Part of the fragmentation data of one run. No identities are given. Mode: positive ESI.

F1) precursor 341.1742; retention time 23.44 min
MZ | Abundance
:--- | :---
286.081 | 100.0
285.162 | 64.4
228.993 | 12.0
229.967 | 8.2

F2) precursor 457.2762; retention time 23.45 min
MZ | Abundance
:--- | :---
313.155 | 100.0
369.188 | 59.1
314.172 | 19.7
370.202 | 6.9
441.412 | 5.4
428.298 | 5.1

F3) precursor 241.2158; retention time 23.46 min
MZ | Abundance
:--- | :---
108.970 | 100.0
149.052 | 87.5
135.011 | 84.7
122.958 | 80.2
205.135 | 68.7
223.119 | 57.5
121.003 | 51.2
95.021 | 32.8
106.975 | 23.7
82.976 | 14.4

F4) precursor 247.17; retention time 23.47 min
MZ | Abundance
:--- | :---
229.147 | 100.0
211.120 | 47.6
132.968 | 43.9
165.172 | 39.0
104.994 | 37.9
161.117 | 36.0
123.974 | 34.3
181.004 | 31.3
159.050 | 30.7
171.111 | 28.9

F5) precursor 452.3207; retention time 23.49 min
MZ | Abundance
:--- | :---
435.050 | 100.0
317.186 | 96.2
436.026 | 38.3
318.216 | 32.9
411.313 | 4.7

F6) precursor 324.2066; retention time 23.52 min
MZ | Abundance
:--- | :---
269.128 | 100.0
268.131 | 31.8
307.187 | 10.5

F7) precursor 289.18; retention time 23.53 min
MZ | Abundance
:--- | :---
271.160 | 100.0
247.957 | 30.8
187.013 | 29.3
247.079 | 16.3
202.964 | 15.7
233.271 | 15.2
252.811 | 12.4
220.934 | 11.7
230.276 | 10.9
274.116 | 9.2

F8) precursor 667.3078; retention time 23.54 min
MZ | Abundance
:--- | :---
650.308 | 100.0
260.966 | 98.4
405.232 | 75.7
323.051 | 71.8
567.447 | 54.8
585.065 | 53.4
490.172 | 52.6
538.759 | 33.0
259.122 | 30.7
575.967 | 24.1

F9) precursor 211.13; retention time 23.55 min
MZ | Abundance
:--- | :---
154.941 | 100.0
193.065 | 64.9
136.936 | 19.3
165.121 | 4.5

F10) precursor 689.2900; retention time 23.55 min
MZ | Abundance
:--- | :---
535.307 | 100.0
338.933 | 35.5
671.467 | 32.3
247.016 | 13.7
613.370 | 13.0
563.210 | 11.9
527.434 | 11.7
359.152 | 10.7
373.069 | 9.5
498.387 | 9.4

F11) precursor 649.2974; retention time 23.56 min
MZ | Abundance
:--- | :---
333.146 | 100.0
631.150 | 99.3
569.311 | 94.8
626.106 | 84.7
215.203 | 60.2
316.979 | 52.9
613.187 | 51.1
586.378 | 49.0
257.169 | 41.3
567.317 | 40.2

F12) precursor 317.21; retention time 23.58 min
MZ | Abundance
:--- | :---
299.198 | 100.0
281.100 | 25.4
173.080 | 20.5
271.179 | 19.2
253.213 | 17.6
263.151 | 14.9
154.963 | 11.1
163.201 | 7.6
187.073 | 7.3
181.113 | 6.8

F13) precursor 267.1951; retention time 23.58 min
MZ | Abundance
:--- | :---
251.212 | 100.0
213.069 | 93.2
155.017 | 37.8
212.032 | 27.1
107.024 | 18.2
233.139 | 11.7
195.125 | 4.8
211.014 | 4.3

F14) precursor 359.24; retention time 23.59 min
MZ | Abundance
:--- | :---
341.193 | 100.0
317.992 | 27.2
251.033 | 18.9
187.021 | 12.7
342.264 | 10.9
177.133 | 10.6
171.024 | 9.8
276.178 | 7.3
263.199 | 7.2
223.957 | 6.9

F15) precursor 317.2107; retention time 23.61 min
MZ | Abundance
:--- | :---
300.180 | 100.0
272.202 | 24.5
254.227 | 16.0
282.315 | 14.7
264.202 | 12.7
174.072 | 12.2
118.092 | 6.4
154.898 | 5.6
286.014 | 5.5
163.172 | 4.7

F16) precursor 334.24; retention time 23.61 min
MZ | Abundance
:--- | :---
317.026 | 100.0
299.247 | 64.9
316.212 | 18.8
173.157 | 18.1
155.098 | 14.9
281.215 | 9.8
117.101 | 9.3
163.180 | 8.2
294.289 | 8.0
253.214 | 7.8

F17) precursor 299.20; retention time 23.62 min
MZ | Abundance
:--- | :---
281.158 | 100.0
253.214 | 86.2
263.133 | 36.9
225.142 | 10.0
172.949 | 8.8
257.024 | 7.5
210.976 | 7.0
185.198 | 6.8
271.112 | 6.5
239.089 | 6.1

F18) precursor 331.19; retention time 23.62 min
MZ | Abundance
:--- | :---
271.080 | 100.0
313.095 | 23.9
225.174 | 23.6
191.079 | 10.1
295.105 | 4.5

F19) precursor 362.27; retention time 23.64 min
MZ | Abundance
:--- | :---
320.889 | 100.0
344.325 | 95.9
279.900 | 55.5
253.209 | 37.9
347.391 | 32.2
313.965 | 31.3
316.152 | 26.6
284.331 | 24.5
261.930 | 23.4
281.207 | 21.1

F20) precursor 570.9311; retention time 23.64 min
MZ | Abundance
:--- | :---
318.936 | 100.0
317.028 | 39.9
318.038 | 22.0
402.172 | 14.5
536.876 | 12.8
410.954 | 10.6
183.996 | 10.5
555.433 | 10.5
371.313 | 7.7
528.696 | 6.2

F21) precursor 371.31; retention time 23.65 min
MZ | Abundance
:--- | :---
258.994 | 100.0
128.925 | 32.2
240.802 | 31.4
146.902 | 20.9
353.203 | 16.4
328.161 | 10.5
273.332 | 7.4
354.108 | 7.1
363.181 | 6.7
335.413 | 6.0

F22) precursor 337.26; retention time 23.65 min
MZ | Abundance
:--- | :---
319.266 | 100.0
269.292 | 24.9
337.265 | 24.7
279.121 | 18.3
228.817 | 15.4
119.987 | 15.2
161.146 | 12.0
225.056 | 10.3
320.275 | 9.9
192.069 | 8.6

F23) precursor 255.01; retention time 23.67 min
MZ | Abundance
:--- | :---
87.885 | 100.0
237.037 | 95.1
213.028 | 22.5
194.974 | 17.5
171.005 | 16.5
198.121 | 15.0
172.111 | 14.5
212.171 | 13.5
236.162 | 12.4
227.280 | 10.8

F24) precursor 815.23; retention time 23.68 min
MZ | Abundance
:--- | :---
757.472 | 100.0
768.600 | 64.0
529.327 | 37.4
652.339 | 37.4
492.498 | 30.8
686.944 | 22.0
753.137 | 20.3
755.526 | 19.3

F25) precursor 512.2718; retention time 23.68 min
MZ | Abundance
:--- | :---
475.962 | 100.0
494.489 | 85.4
232.059 | 58.4
367.416 | 54.5
493.595 | 40.1
473.726 | 37.2
430.065 | 29.2
474.786 | 28.4
467.260 | 27.3
342.924 | 23.4

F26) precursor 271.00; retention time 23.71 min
MZ | Abundance
:--- | :---
225.854 | 100.0
253.201 | 12.4

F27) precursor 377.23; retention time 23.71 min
MZ | Abundance
:--- | :---
359.090 | 100.0
307.031 | 77.1
317.096 | 56.7
253.079 | 38.2
303.001 | 34.5
360.311 | 31.4
335.268 | 26.7
331.887 | 19.1
319.057 | 19.0
363.264 | 18.2

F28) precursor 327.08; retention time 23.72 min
MZ | Abundance
:--- | :---
309.137 | 100.0
233.080 | 69.1
215.005 | 68.5
251.166 | 32.6
229.018 | 30.0
270.267 | 28.8
291.061 | 24.9
213.157 | 24.3
269.026 | 24.1
263.112 | 22.0

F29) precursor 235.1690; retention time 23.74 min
MZ | Abundance
:--- | :---
180.019 | 100.0
179.060 | 37.1

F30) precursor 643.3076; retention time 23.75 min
MZ | Abundance
:--- | :---
563.365 | 100.0
562.521 | 79.0
581.145 | 72.7
608.763 | 46.3
511.236 | 40.1
568.547 | 39.1
544.825 | 29.9
521.329 | 29.7
407.034 | 28.5
559.167 | 25.2

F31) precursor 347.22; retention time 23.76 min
MZ | Abundance
:--- | :---
264.210 | 100.0
200.135 | 91.8
286.948 | 78.8
279.291 | 75.3
329.257 | 72.8
328.738 | 64.6
277.194 | 55.0
338.416 | 52.6
305.175 | 44.8
237.041 | 41.5

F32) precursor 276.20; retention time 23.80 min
MZ | Abundance
:--- | :---
169.995 | 100.0
254.002 | 62.4
248.002 | 42.1
240.236 | 33.3
137.838 | 28.6
230.091 | 27.9
212.260 | 27.3
220.038 | 26.5
191.196 | 23.6
201.039 | 23.4

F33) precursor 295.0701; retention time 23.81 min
MZ | Abundance
:--- | :---
216.971 | 100.0
218.055 | 35.7
219.008 | 5.7

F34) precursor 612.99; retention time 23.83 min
MZ | Abundance
:--- | :---
318.857 | 100.0
317.921 | 19.0
317.013 | 11.5
581.436 | 6.6
401.447 | 6.4
484.484 | 4.1
594.753 | 4.0

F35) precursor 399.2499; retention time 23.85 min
MZ | Abundance
:--- | :---
300.130 | 100.0
299.122 | 70.1
199.051 | 37.7
358.997 | 18.0
200.054 | 13.1

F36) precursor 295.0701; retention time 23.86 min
MZ | Abundance
:--- | :---
217.959 | 100.0
218.999 | 71.7
216.969 | 44.4
279.312 | 8.1
220.077 | 5.4
241.022 | 4.3

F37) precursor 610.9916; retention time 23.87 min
MZ | Abundance
:--- | :---
316.878 | 100.0
317.931 | 22.2
551.233 | 13.3
318.907 | 11.2
593.818 | 5.5

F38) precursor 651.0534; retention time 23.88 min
MZ | Abundance
:--- | :---
357.036 | 100.0
358.085 | 41.1
589.352 | 9.5
359.168 | 8.4
199.071 | 7.8
634.335 | 6.9
374.902 | 6.2
224.174 | 5.0
633.809 | 4.9
615.216 | 4.8

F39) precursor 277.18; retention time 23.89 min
MZ | Abundance
:--- | :---
259.046 | 100.0
235.116 | 29.4
249.180 | 26.0
231.996 | 18.1
161.188 | 15.7
235.821 | 13.1
145.038 | 11.9
209.092 | 11.2
176.794 | 11.0
260.253 | 10.5

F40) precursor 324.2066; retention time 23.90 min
MZ | Abundance
:--- | :---
269.107 | 100.0
268.232 | 34.9
307.131 | 13.5

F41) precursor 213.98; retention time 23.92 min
MZ | Abundance
:--- | :---
171.056 | 100.0
172.889 | 23.1
170.094 | 16.0
196.073 | 12.0
153.135 | 8.6
195.054 | 7.7
118.975 | 6.7
157.148 | 4.7
88.002 | 4.4
106.967 | 4.0

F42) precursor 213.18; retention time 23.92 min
MZ | Abundance
:--- | :---
171.034 | 100.0
195.107 | 24.8
170.061 | 18.1
166.880 | 8.7
153.022 | 7.7
171.908 | 5.9

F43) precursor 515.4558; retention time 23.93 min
MZ | Abundance
:--- | :---
234.157 | 100.0
283.093 | 65.8
233.115 | 49.3
498.077 | 44.5
481.464 | 26.9
331.409 | 24.7
471.152 | 24.2
489.593 | 23.5
448.346 | 18.0
410.257 | 16.4

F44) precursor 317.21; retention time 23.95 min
MZ | Abundance
:--- | :---
299.173 | 100.0
245.056 | 10.9
280.972 | 10.3
231.125 | 10.2
263.154 | 9.5
215.133 | 9.1
275.291 | 8.8
188.939 | 6.6
239.119 | 6.5
271.250 | 6.1

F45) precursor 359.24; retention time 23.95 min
MZ | Abundance
:--- | :---
341.157 | 100.0
317.919 | 84.7
341.723 | 27.0
350.867 | 21.4
278.023 | 18.0
299.310 | 16.6
327.256 | 15.9
340.266 | 14.1
301.271 | 10.8
323.245 | 9.9

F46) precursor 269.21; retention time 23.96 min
MZ | Abundance
:--- | :---
251.152 | 100.0
107.021 | 43.6
155.109 | 41.7
233.166 | 13.4
149.134 | 9.6
108.952 | 9.3
228.034 | 6.8
163.118 | 6.6
218.958 | 5.7
135.119 | 4.9

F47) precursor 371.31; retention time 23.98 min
MZ | Abundance
:--- | :---
259.018 | 100.0
146.972 | 43.2
353.138 | 42.3
129.077 | 41.0
240.776 | 20.9
110.957 | 19.5
313.748 | 14.5
371.315 | 12.9
311.153 | 11.0
353.771 | 8.6

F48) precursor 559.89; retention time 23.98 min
MZ | Abundance
:--- | :---
541.359 | 100.0
551.355 | 78.8
317.031 | 74.6
542.389 | 66.7
280.960 | 64.5
401.221 | 56.9
375.421 | 56.4
237.016 | 52.9
345.848 | 51.9
523.622 | 48.0

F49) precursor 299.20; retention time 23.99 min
MZ | Abundance
:--- | :---
281.190 | 100.0
239.245 | 30.6
282.245 | 21.4
263.164 | 16.7
203.181 | 15.5
197.042 | 13.1
271.086 | 12.5
253.244 | 11.8
214.887 | 11.2
200.959 | 11.0

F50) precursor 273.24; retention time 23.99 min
MZ | Abundance
:--- | :---
227.779 | 100.0
255.027 | 45.6
134.997 | 25.5
170.993 | 19.1
229.164 | 15.1
231.168 | 13.0
146.918 | 7.5
194.160 | 7.3
120.897 | 6.6
258.134 | 6.6

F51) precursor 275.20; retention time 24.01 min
MZ | Abundance
:--- | :---
173.026 | 100.0
239.155 | 73.7
257.254 | 64.7
158.994 | 45.7
215.214 | 41.9
161.084 | 35.9
229.212 | 29.8
147.138 | 24.3
169.041 | 23.5
233.078 | 21.3

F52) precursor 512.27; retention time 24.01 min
MZ | Abundance
:--- | :---
494.192 | 100.0
466.707 | 39.3
481.477 | 30.0
424.495 | 27.1
406.999 | 26.2
391.239 | 21.0
324.745 | 20.4
375.347 | 18.5
171.142 | 16.7
473.740 | 15.9

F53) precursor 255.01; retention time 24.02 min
MZ | Abundance
:--- | :---
237.144 | 100.0
130.052 | 35.8
219.262 | 22.2
195.025 | 18.1
156.074 | 16.0
213.077 | 13.0
214.030 | 12.5
240.270 | 12.0
199.127 | 9.3
157.206 | 9.0

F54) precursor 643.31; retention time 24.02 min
MZ | Abundance
:--- | :---
485.694 | 100.0
599.513 | 55.1
625.098 | 51.8
387.141 | 27.6
628.769 | 25.4
273.719 | 18.1
613.682 | 17.8
615.635 | 16.8
572.056 | 16.2
451.259 | 16.0

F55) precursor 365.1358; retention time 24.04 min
MZ | Abundance
:--- | :---
347.222 | 100.0
243.184 | 64.4
266.001 | 19.1
337.356 | 17.1
336.404 | 16.2
263.320 | 14.2
347.939 | 14.1
219.154 | 12.4
333.219 | 12.4
260.211 | 12.2

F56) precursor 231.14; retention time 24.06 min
MZ | Abundance
:--- | :---
213.101 | 100.0
185.078 | 60.7
203.074 | 51.0
171.166 | 29.6
199.179 | 23.5
175.073 | 21.5
189.038 | 14.7
189.888 | 12.2
156.968 | 11.5
221.962 | 9.8

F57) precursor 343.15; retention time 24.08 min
MZ | Abundance
:--- | :---
163.105 | 100.0
325.182 | 87.5
297.308 | 22.8
302.091 | 12.8
286.135 | 12.3
289.134 | 10.1
153.147 | 9.0
287.182 | 8.8
269.194 | 8.4
262.240 | 8.2

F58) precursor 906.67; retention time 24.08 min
MZ | Abundance
:--- | :---
824.158 | 100.0
802.457 | 76.2
795.662 | 34.0
838.229 | 23.8
893.590 | 18.7
349.280 | 8.6

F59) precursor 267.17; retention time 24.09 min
MZ | Abundance
:--- | :---
185.191 | 100.0
211.025 | 26.2
249.124 | 17.5
160.956 | 11.9
238.063 | 6.9

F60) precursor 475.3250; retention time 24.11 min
MZ | Abundance
:--- | :---
457.286 | 100.0
458.333 | 21.7
417.072 | 19.9
432.399 | 15.2
414.171 | 11.4
415.282 | 8.9
416.113 | 8.9
433.147 | 8.3
431.367 | 7.7
346.292 | 6.2

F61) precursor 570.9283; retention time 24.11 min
MZ | Abundance
:--- | :---
318.964 | 100.0
316.924 | 38.6
318.061 | 23.1
555.490 | 12.1
363.207 | 7.3
554.013 | 6.6
543.982 | 4.6

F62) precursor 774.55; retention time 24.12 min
MZ | Abundance
:--- | :---
756.963 | 100.0
720.058 | 74.8
437.285 | 38.4
637.043 | 21.6
251.135 | 21.0
706.472 | 20.3
685.447 | 18.1

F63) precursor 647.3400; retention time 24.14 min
MZ | Abundance
:--- | :---
629.004 | 100.0
336.291 | 91.4
420.146 | 45.0
421.423 | 39.4
496.298 | 35.2
442.834 | 31.7
517.731 | 28.7
519.280 | 26.5
600.405 | 22.9
273.155 | 21.5

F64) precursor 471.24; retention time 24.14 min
MZ | Abundance
:--- | :---
430.004 | 100.0
218.002 | 36.7
410.999 | 25.6
452.466 | 19.3
453.150 | 14.2
400.401 | 13.6
462.036 | 11.6
425.298 | 11.1
261.924 | 9.9
177.027 | 9.8

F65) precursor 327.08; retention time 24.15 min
MZ | Abundance
:--- | :---
309.286 | 100.0
233.006 | 61.6
215.044 | 50.1
270.181 | 43.5
251.049 | 28.7
291.291 | 27.5
152.951 | 21.2
266.974 | 20.8
229.167 | 17.0
199.163 | 16.8

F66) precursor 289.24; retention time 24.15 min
MZ | Abundance
:--- | :---
271.086 | 100.0
248.030 | 63.6
247.265 | 53.9
253.186 | 51.1
207.981 | 47.1
233.084 | 45.0
207.210 | 44.6
230.169 | 43.0
231.172 | 34.6
220.855 | 31.3

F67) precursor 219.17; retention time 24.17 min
MZ | Abundance
:--- | :---
163.032 | 100.0
203.097 | 71.8
135.066 | 26.0
176.998 | 15.0
149.140 | 9.9
201.093 | 9.3
120.980 | 9.0
161.025 | 8.5
202.196 | 4.9
198.026 | 4.8

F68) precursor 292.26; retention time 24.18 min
MZ | Abundance
:--- | :---
219.113 | 100.0
274.115 | 11.3
263.244 | 5.0
251.018 | 4.8
236.299 | 4.7
276.167 | 4.4
260.225 | 4.1

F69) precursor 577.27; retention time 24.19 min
MZ | Abundance
:--- | :---
559.300 | 100.0
259.254 | 22.1
351.218 | 20.8
558.439 | 17.1
532.214 | 10.5
490.285 | 9.0
241.087 | 8.7
333.236 | 7.7
475.057 | 7.2
519.323 | 6.6

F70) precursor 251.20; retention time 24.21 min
MZ | Abundance
:--- | :---
185.162 | 100.0
138.951 | 38.5
137.064 | 35.4
233.151 | 28.7
195.141 | 26.5
209.095 | 15.4
145.033 | 13.1
179.141 | 9.6
190.984 | 8.6
193.058 | 7.8

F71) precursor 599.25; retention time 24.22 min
MZ | Abundance
:--- | :---
581.099 | 100.0
373.322 | 35.4
551.402 | 11.1
505.049 | 9.3
341.153 | 8.2
504.522 | 7.8
398.412 | 7.0
299.363 | 6.8
539.229 | 5.6
416.492 | 4.5

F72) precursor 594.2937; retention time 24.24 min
MZ | Abundance
:--- | :---
559.131 | 100.0
512.330 | 21.9
513.030 | 13.8
511.461 | 13.6
351.435 | 13.0
248.920 | 12.6
449.940 | 12.4
577.192 | 10.4
520.174 | 9.6
560.659 | 9.2

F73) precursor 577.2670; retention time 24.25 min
MZ | Abundance
:--- | :---
560.291 | 100.0
559.246 | 64.6
352.338 | 23.2
242.125 | 19.7
259.220 | 18.7
333.310 | 14.0
520.686 | 9.9
504.397 | 9.6
548.575 | 8.4
298.257 | 7.2

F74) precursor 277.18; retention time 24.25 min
MZ | Abundance
:--- | :---
235.098 | 100.0
259.219 | 28.1
249.165 | 19.0
134.897 | 12.3
260.250 | 9.8
231.166 | 9.2
221.141 | 8.1
240.881 | 6.3
218.961 | 5.0
177.058 | 4.6

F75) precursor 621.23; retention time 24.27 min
MZ | Abundance
:--- | :---
345.077 | 100.0
271.020 | 91.4
288.983 | 58.0
584.479 | 28.5
538.042 | 23.4
602.819 | 21.6
494.919 | 21.3
591.391 | 18.2
505.203 | 18.1
603.425 | 16.9

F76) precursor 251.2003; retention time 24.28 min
MZ | Abundance
:--- | :---
136.855 | 100.0
151.983 | 71.9
139.066 | 68.3
234.169 | 59.8
185.124 | 52.8
138.012 | 51.2
193.092 | 45.5
186.211 | 42.8
237.099 | 35.0
194.145 | 34.9

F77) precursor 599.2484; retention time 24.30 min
MZ | Abundance
:--- | :---
582.270 | 100.0
374.373 | 40.5
373.325 | 22.5
581.039 | 19.5
340.903 | 11.0
586.057 | 6.7
570.339 | 6.6
523.188 | 6.2
567.139 | 5.5
342.250 | 5.4

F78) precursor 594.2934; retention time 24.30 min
MZ | Abundance
:--- | :---
559.330 | 100.0
560.165 | 68.4
512.476 | 35.8
578.192 | 33.5
512.989 | 25.5
289.092 | 21.5
352.290 | 18.7
453.535 | 15.6
496.313 | 13.9
186.075 | 12.4

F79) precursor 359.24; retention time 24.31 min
MZ | Abundance
:--- | :---
341.100 | 100.0
317.895 | 33.1
342.141 | 22.9
247.282 | 20.8
278.340 | 15.0
276.295 | 14.1
323.133 | 14.0
313.335 | 11.5
231.067 | 8.0
234.125 | 8.0

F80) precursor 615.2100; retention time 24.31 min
MZ | Abundance
:--- | :---
315.084 | 100.0
597.008 | 59.0
555.196 | 37.9
389.036 | 37.3
265.027 | 18.9
360.925 | 9.2
579.326 | 9.0
228.859 | 8.8
597.607 | 8.5
316.351 | 7.4

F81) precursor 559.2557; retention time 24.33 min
MZ | Abundance
:--- | :---
541.130 | 100.0
333.101 | 65.8
241.169 | 49.7
320.162 | 47.2
513.442 | 43.9
541.695 | 42.7
323.323 | 34.3
443.235 | 30.4
457.505 | 29.1
255.092 | 28.3

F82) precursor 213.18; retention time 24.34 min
MZ | Abundance
:--- | :---
171.101 | 100.0
170.125 | 19.0
195.119 | 15.6
153.097 | 7.3
118.944 | 4.4
185.088 | 4.3

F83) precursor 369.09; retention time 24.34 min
MZ | Abundance
:--- | :---
282.992 | 100.0
327.131 | 89.2
300.906 | 30.5
351.351 | 20.8
350.274 | 13.8
312.160 | 12.0
350.842 | 9.0
238.975 | 8.6
174.923 | 7.3
173.039 | 7.3

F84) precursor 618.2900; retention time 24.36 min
MZ | Abundance
:--- | :---
600.413 | 100.0
392.229 | 39.8
401.223 | 25.9
577.095 | 24.4
352.227 | 19.8
555.408 | 19.5
557.123 | 19.0
519.490 | 18.0
344.317 | 13.9
594.362 | 12.1

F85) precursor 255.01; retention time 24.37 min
MZ | Abundance
:--- | :---
87.878 | 100.0
237.061 | 49.4
213.003 | 12.6
196.916 | 7.5
238.907 | 5.6
109.134 | 5.6
211.005 | 5.4
199.215 | 5.2
205.234 | 5.1
178.843 | 4.8

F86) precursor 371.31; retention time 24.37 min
MZ | Abundance
:--- | :---
259.030 | 100.0
146.987 | 69.8
128.945 | 35.7
241.078 | 34.5
353.003 | 14.4
342.676 | 10.3
111.053 | 8.7
220.252 | 7.8
237.079 | 7.5
290.112 | 7.5

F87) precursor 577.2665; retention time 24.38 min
MZ | Abundance
:--- | :---
561.204 | 100.0
351.333 | 28.7
560.194 | 22.9
259.193 | 15.6
241.296 | 14.7
353.299 | 10.5
445.325 | 9.2
496.323 | 7.9
352.332 | 7.8
521.299 | 7.8

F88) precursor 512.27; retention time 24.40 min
MZ | Abundance
:--- | :---
495.255 | 100.0
228.196 | 53.5
493.917 | 35.7
449.150 | 29.7
430.242 | 27.0
387.837 | 26.1
477.306 | 23.5
386.838 | 20.7
503.553 | 19.9
265.180 | 15.3

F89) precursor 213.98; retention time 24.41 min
MZ | Abundance
:--- | :---
171.075 | 100.0
170.049 | 25.4
172.978 | 21.8
196.010 | 10.1
171.936 | 6.2
195.136 | 6.0
88.065 | 5.1

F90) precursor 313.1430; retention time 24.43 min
MZ | Abundance
:--- | :---
204.857 | 100.0
148.906 | 34.3
238.765 | 12.5
295.094 | 10.3
90.931 | 8.7

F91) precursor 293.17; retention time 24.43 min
MZ | Abundance
:--- | :---
219.194 | 100.0
220.086 | 84.1
162.986 | 72.2
224.177 | 62.4
250.999 | 49.2
265.288 | 46.2
274.891 | 37.5
237.192 | 34.4
205.162 | 32.9
159.012 | 29.4

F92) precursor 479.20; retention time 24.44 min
MZ | Abundance
:--- | :---
461.969 | 100.0
461.283 | 17.6
411.180 | 7.3
442.780 | 5.0
361.718 | 4.8
460.309 | 4.3

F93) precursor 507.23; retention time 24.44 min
MZ | Abundance
:--- | :---
461.862 | 100.0
284.194 | 84.9
489.138 | 74.4
311.269 | 69.6
498.656 | 23.8
433.167 | 22.1
313.975 | 18.6
462.461 | 17.7
441.421 | 15.3
464.749 | 15.3

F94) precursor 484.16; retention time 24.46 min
MZ | Abundance
:--- | :---
306.006 | 100.0
307.116 | 11.4
200.939 | 9.9
466.227 | 9.5
333.218 | 9.2
284.139 | 7.9
474.794 | 7.0
447.710 | 6.9
465.489 | 6.2
338.221 | 5.9

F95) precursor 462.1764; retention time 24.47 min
MZ | Abundance
:--- | :---
311.205 | 100.0
284.048 | 65.7
444.992 | 7.5
427.410 | 6.3
380.338 | 5.5
394.409 | 4.7
421.339 | 4.5
379.343 | 4.3
332.923 | 4.1
419.361 | 4.1

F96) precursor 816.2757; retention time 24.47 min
MZ | Abundance
:--- | :---
309.083 | 100.0
562.694 | 62.7
291.027 | 47.5
399.190 | 17.6
426.849 | 14.2
381.225 | 11.2
692.754 | 11.0
262.971 | 9.2
797.380 | 7.4
705.198 | 6.7

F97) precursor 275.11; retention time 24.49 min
MZ | Abundance
:--- | :---
229.101 | 100.0
257.111 | 60.5
260.045 | 51.3
104.941 | 34.1
247.115 | 33.7
196.985 | 26.3
217.156 | 22.7
168.963 | 22.6
242.056 | 16.4
219.017 | 16.0

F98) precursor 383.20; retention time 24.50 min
MZ | Abundance
:--- | :---
327.184 | 100.0
267.214 | 18.2
281.133 | 12.4
365.222 | 9.8
313.268 | 6.7
309.234 | 4.1
213.199 | 4.0

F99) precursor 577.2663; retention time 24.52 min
MZ | Abundance
:--- | :---
559.210 | 100.0
351.183 | 38.7
259.183 | 18.4
333.373 | 5.5

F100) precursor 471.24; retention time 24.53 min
MZ | Abundance
:--- | :---
430.033 | 100.0
218.023 | 35.5
448.001 | 22.7
411.341 | 14.0
452.453 | 12.0
453.234 | 8.5
415.055 | 7.3
402.815 | 7.3
177.029 | 6.8
427.076 | 6.5

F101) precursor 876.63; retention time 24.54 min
MZ | Abundance
:--- | :---
839.687 | 100.0
597.857 | 13.0
726.500 | 4.5

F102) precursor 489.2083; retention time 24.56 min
MZ | Abundance
:--- | :---
225.033 | 100.0
395.311 | 75.5
396.194 | 17.5
155.021 | 8.5
285.289 | 5.8
453.181 | 5.1
417.419 | 4.4
307.314 | 4.4
458.368 | 4.3
409.278 | 4.3

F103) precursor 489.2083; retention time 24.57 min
MZ | Abundance
:--- | :---
225.146 | 100.0
396.168 | 65.4
226.068 | 44.0
395.089 | 32.1
459.041 | 24.6
212.185 | 15.7
471.325 | 15.2
433.668 | 14.9
172.035 | 11.0
463.481 | 10.9

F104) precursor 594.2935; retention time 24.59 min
MZ | Abundance
:--- | :---
559.155 | 100.0
577.213 | 33.7
351.238 | 23.1
259.251 | 11.4
333.147 | 8.2
241.101 | 4.5
512.494 | 4.2

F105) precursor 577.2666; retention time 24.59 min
MZ | Abundance
:--- | :---
559.187 | 100.0
560.191 | 61.7
351.290 | 41.9
352.228 | 18.5
241.173 | 14.5
259.184 | 13.9
260.295 | 8.6
242.179 | 6.1

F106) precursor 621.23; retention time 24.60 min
MZ | Abundance
:--- | :---
270.921 | 100.0
345.200 | 29.9
273.033 | 16.8
603.252 | 11.9
463.263 | 11.3
565.249 | 11.2
418.130 | 8.7
604.680 | 8.6
560.080 | 8.6
251.226 | 7.4

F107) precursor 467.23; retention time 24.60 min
MZ | Abundance
:--- | :---
395.154 | 100.0
299.997 | 24.0
407.343 | 18.8
448.396 | 18.1
449.059 | 13.6
384.460 | 9.3
319.059 | 7.8
210.059 | 7.3
375.308 | 7.2
406.354 | 7.0

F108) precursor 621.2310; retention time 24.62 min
MZ | Abundance
:--- | :---
270.933 | 100.0
345.120 | 31.9
603.412 | 11.8
289.125 | 8.7
425.501 | 7.9
198.924 | 7.7
513.262 | 6.3
602.176 | 5.8
461.180 | 5.2
585.481 | 5.2

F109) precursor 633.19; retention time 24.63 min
MZ | Abundance
:--- | :---
615.204 | 100.0
333.345 | 37.4
535.216 | 36.9
533.209 | 20.0
407.228 | 15.5
374.990 | 12.9
573.262 | 12.5
555.403 | 8.2
614.345 | 7.3
547.441 | 6.6

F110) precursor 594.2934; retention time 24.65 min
MZ | Abundance
:--- | :---
560.176 | 100.0
578.301 | 29.3
352.235 | 27.4
559.358 | 15.4
260.230 | 12.5
334.338 | 10.8
577.354 | 10.2
351.233 | 8.3
512.423 | 5.6

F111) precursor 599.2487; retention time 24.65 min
MZ | Abundance
:--- | :---
582.203 | 100.0
374.160 | 80.2
373.228 | 52.1
581.213 | 29.3
341.057 | 5.0

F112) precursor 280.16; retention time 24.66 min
MZ | Abundance
:--- | :---
205.893 | 100.0
204.823 | 36.3
150.014 | 21.3
148.985 | 19.2

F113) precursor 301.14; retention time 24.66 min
MZ | Abundance
:--- | :---
301.142 | 100.0
283.142 | 62.6
255.094 | 29.2
165.836 | 28.8
241.167 | 27.3
245.125 | 22.5
273.180 | 18.3
173.152 | 14.8
209.227 | 14.8
135.086 | 12.0

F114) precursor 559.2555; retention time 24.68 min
MZ | Abundance
:--- | :---
241.202 | 100.0
259.037 | 51.6
333.142 | 37.5
199.222 | 15.0
541.290 | 13.0
531.244 | 12.5
391.304 | 12.0
489.148 | 11.8
264.812 | 9.2
357.090 | 9.2

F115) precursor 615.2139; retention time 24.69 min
MZ | Abundance
:--- | :---
315.223 | 100.0
597.192 | 89.9
555.221 | 76.0
389.076 | 50.8
264.882 | 25.6
513.192 | 18.7
579.429 | 15.4
459.039 | 12.9
360.754 | 9.2
357.123 | 8.3

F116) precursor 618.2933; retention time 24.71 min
MZ | Abundance
:--- | :---
600.376 | 100.0
392.274 | 46.5
577.114 | 19.3
538.556 | 15.9
502.395 | 15.6
520.486 | 11.7
599.230 | 10.3
289.024 | 9.2
318.134 | 8.1
363.938 | 7.9

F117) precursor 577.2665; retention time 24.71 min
MZ | Abundance
:--- | :---
561.155 | 100.0
560.217 | 79.6
351.260 | 35.3
301.156 | 23.0
352.304 | 22.8
260.228 | 15.8
258.971 | 10.5
353.323 | 8.5
241.115 | 6.7
542.405 | 4.6

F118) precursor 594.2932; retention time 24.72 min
MZ | Abundance
:--- | :---
561.266 | 100.0
579.289 | 37.8
514.360 | 22.2
509.427 | 21.7
315.277 | 19.8
351.240 | 15.0
270.951 | 9.6
513.400 | 9.3
373.402 | 6.1
408.880 | 5.7

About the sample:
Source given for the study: sea water
Instrument: TSQ Vantage (Thermo Scientific)
Material: surface seawater
Method: reverse phase LC, TSQ Vantage SRM, ESI
Setting: coastal bay, surface water
Project: MetaboLights MTBLS293 - GNPS Metabolites from surface seawater collected in Narragansett Bay
